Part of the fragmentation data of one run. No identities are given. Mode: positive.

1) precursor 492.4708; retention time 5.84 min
191.226 100
209.230 27
439.236 22
457.221 15
225.117 12
421.237 9
231.083 9
359.180 5

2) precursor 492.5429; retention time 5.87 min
191.232 100
225.111 26
209.260 20
457.273 16
231.103 15
439.216 14
421.223 9
249.104 4
213.048 4

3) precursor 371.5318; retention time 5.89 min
129.171 100
147.141 88
259.243 45
111.146 31
241.157 16
354.209 13
355.138 12
247.222 11
272.148 9
283.086 8
353.254 8
310.242 7
269.117 5
336.367 5
261.273 5

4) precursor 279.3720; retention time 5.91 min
149.133 100
205.166 56
219.156 56
201.253 9
261.219 6
244.182 5

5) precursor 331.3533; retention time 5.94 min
313.221 100
287.220 57
151.165 31
189.186 25
255.213 10
285.224 10
281.199 9
299.149 5
207.115 4
249.139 4

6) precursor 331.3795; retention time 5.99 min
313.236 100
287.158 65
151.189 38
189.174 33
285.214 13
255.183 11
281.216 10
287.320 6
163.175 6
207.177 5
215.132 5
149.168 4
249.112 4
267.169 4

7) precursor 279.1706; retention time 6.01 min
149.102 100
205.112 59
219.137 59
243.149 44
201.162 18
260.179 12
181.117 7
263.180 6
233.257 5
236.211 4

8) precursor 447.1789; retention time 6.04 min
429.309 100
411.270 77
233.246 39
394.245 11
207.202 7
412.315 5
261.100 4

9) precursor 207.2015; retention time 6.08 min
176.164 100
151.055 44
177.166 20
189.148 14
161.148 11
145.180 9
150.055 6

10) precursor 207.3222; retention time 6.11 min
176.192 100
192.242 9
175.210 8
189.117 6

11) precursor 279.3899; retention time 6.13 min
149.115 100
219.105 81
205.115 60
201.086 19
243.152 13
261.149 12

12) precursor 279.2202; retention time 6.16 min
149.125 100
205.108 54
219.140 49
243.145 11
261.119 7

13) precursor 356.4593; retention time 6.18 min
177.145 100
339.172 18
303.212 7
163.098 7
187.171 6
261.239 5
159.146 4
205.993 4

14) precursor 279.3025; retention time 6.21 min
149.135 100
219.133 59
205.126 48
243.168 6
200.976 5
191.130 5
167.123 4
261.264 4

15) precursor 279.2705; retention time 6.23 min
149.152 100
205.176 55
219.102 48
261.201 8
201.146 7
235.242 6

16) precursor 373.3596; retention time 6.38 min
163.125 100
147.180 94
355.160 89
137.117 73
343.152 73
267.711 73
280.054 58
341.367 52
309.117 43
148.014 29
325.149 29
241.138 19
337.335 15
260.211 13
161.114 8
345.740 8
219.115 7

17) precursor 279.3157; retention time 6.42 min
149.140 100
219.124 84
205.188 41
204.775 13
201.205 10
147.165 5

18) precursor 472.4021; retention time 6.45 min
295.157 100
383.209 77
455.252 68
313.181 26
426.298 22
267.176 19
277.157 18
384.184 14
454.278 11
314.175 11
356.148 9
219.216 9
227.180 7
245.185 7
320.217 7
213.199 6
337.268 6
263.159 6
231.144 6
426.427 5
408.179 5
366.188 5
223.211 4

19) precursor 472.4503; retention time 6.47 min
383.216 100
455.266 91
295.149 69
426.286 36
313.198 27
267.164 14
249.124 14
384.246 14
277.139 13
219.180 13
245.210 12
251.149 11
231.278 11
408.325 10
263.253 10
201.162 9
454.832 6
320.124 6
221.152 5
302.273 5
391.211 5
227.191 4
348.223 4

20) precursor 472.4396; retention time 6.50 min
383.197 100
455.227 57
295.171 52
426.300 33
277.166 19
313.164 19
249.149 10
201.199 10
278.196 7
251.202 7
227.193 6
366.174 6
320.189 6
217.118 6
221.021 5
263.157 5
267.266 5
348.179 5
437.282 5
455.408 4

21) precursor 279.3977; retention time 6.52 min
149.129 100
219.127 61
205.165 35
201.079 21
223.097 6

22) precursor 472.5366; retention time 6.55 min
383.200 100
295.168 81
455.269 52
426.324 44
313.186 25
277.151 22
267.224 21
249.224 16
263.218 14
384.250 12
219.235 9
245.174 8
231.145 8
145.188 7
171.188 7
391.215 6
320.254 6
454.317 5
193.172 5
189.242 5
201.148 5
227.223 5
236.214 5
365.220 4
296.216 4
278.103 4
195.117 4
366.327 4
427.212 4
382.276 4

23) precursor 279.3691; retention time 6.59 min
219.125 100
149.164 90
205.146 56
201.141 10
243.180 7
261.161 5
159.196 5
167.086 4

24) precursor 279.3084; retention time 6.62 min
149.120 100
219.117 58
205.147 34
201.169 16

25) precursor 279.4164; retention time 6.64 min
219.151 100
149.144 69
205.114 34
201.174 9

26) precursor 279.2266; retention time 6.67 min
149.117 100
219.122 84
205.140 57
201.150 15
261.257 4

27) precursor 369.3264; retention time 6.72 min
191.235 100
207.221 47
189.235 27
351.256 11
173.219 6
263.163 4

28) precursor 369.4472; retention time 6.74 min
191.238 100
207.212 67
189.216 12
133.153 11
351.235 7
245.179 6
173.199 6
144.179 5

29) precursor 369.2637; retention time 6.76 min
191.238 100
207.200 78
189.214 12
163.204 8
351.243 5

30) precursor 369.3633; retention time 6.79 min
191.232 100
207.222 53
351.232 9
189.206 8
183.181 4

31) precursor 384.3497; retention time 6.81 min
349.193 100
205.172 76
159.192 58
187.177 56
183.187 39
141.171 36
169.185 27
185.169 21
331.204 17
145.168 17
229.176 16
213.171 15
155.098 13
267.166 12
303.262 11
171.127 11
313.122 10
211.132 10
221.160 9
255.139 9
237.149 9
199.166 8
129.156 8
181.147 8
165.101 8
231.167 7
179.181 7
243.110 7
201.208 7
173.178 7
245.100 6
203.136 6
239.208 6
241.067 6
223.164 6
207.106 6

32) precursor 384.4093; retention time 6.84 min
205.172 100
349.198 95
187.120 57
159.184 49
141.186 41
183.212 39
145.123 27
169.158 20
211.157 18
195.155 18
331.210 18
199.157 16
213.126 15
115.129 12
245.125 12
185.170 12
201.161 11
229.079 11
231.158 10
129.169 9
241.221 9
267.147 9
144.148 8
197.125 8
235.157 8
249.263 8
253.189 8
227.144 8
205.785 7
179.052 7
155.165 7
301.242 7
313.163 6
219.138 6
289.207 6
224.967 6

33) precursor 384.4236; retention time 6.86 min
205.158 100
349.150 90
187.157 45
183.127 22
211.207 17
255.141 17
159.176 16
199.159 12
267.138 11
229.193 11
331.198 11
128.151 10
201.206 10
239.160 9
303.264 9
181.187 8
209.192 8
237.184 8
169.165 7
207.117 7
253.285 7
221.174 6
167.119 6
349.296 6
145.186 5
235.242 5
179.194 5
163.180 5
249.148 5
265.117 5
217.086 4
185.159 4
206.242 4
161.148 4

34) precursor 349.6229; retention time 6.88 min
159.196 100
205.158 90
279.152 72
141.136 62
145.133 59
217.076 46
181.143 38
171.152 36
267.116 34
331.177 34
211.244 33
193.190 28
187.109 28
229.239 28
131.152 27
155.185 26
215.163 26
183.043 24
143.148 24
247.179 23
197.054 22
167.206 22
199.234 22
243.271 21
152.117 20
157.197 19
169.153 19
283.180 18
259.109 18
257.258 17
203.068 17
184.054 16
249.073 16
261.132 15
220.086 13
121.023 13

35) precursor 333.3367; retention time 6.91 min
171.221 100
189.180 12
297.269 12
315.218 8
261.242 8
244.992 4
152.086 4

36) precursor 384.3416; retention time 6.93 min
187.194 100
349.178 40
205.148 35
169.136 31
183.147 26
141.164 17
181.081 17
239.172 16
267.226 14
229.180 14
171.180 14
185.217 14
331.211 13
128.153 13
159.152 13
203.209 12
213.116 12
175.133 12
211.145 11
207.117 11
215.056 9
366.248 8
237.128 8
233.084 8
232.211 7
197.161 7
216.242 7
241.135 6
155.161 6
259.121 6
271.075 6
236.085 6
271.341 6
295.286 6
269.054 5
135.142 5

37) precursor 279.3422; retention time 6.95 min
219.113 100
149.117 87
205.155 33
201.221 17
233.139 9
261.106 7
243.199 6
191.180 6
148.149 5
250.211 5
116.116 5
261.294 5
205.246 5

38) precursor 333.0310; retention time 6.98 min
171.207 100
317.143 74
162.179 43
197.211 38
288.045 37
285.219 34
231.086 29
255.242 28
242.273 28
314.323 27
157.123 26
288.280 25
228.179 22
145.148 22
297.175 20
271.148 18
243.242 18
315.158 17
272.211 17
256.122 17
273.210 13
287.077 12
286.023 10
129.023 10
217.086 9
279.286 9
303.304 9
152.116 8
300.993 8
137.086 8
261.192 8
238.147 7
133.148 6
282.116 5
170.212 5
223.116 5

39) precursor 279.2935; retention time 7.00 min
149.123 100
219.096 71
205.139 36
251.203 9
219.225 9
201.201 8
191.179 5

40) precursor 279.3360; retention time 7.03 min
149.117 100
219.161 89
205.084 28
201.149 7
231.181 4

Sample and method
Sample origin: Chlosyne lacinia
Extract: methanol:water 7:3
Method: positive mode, ion trap
Material: feces
Study: C.lacinia e T. diversifolia
Repository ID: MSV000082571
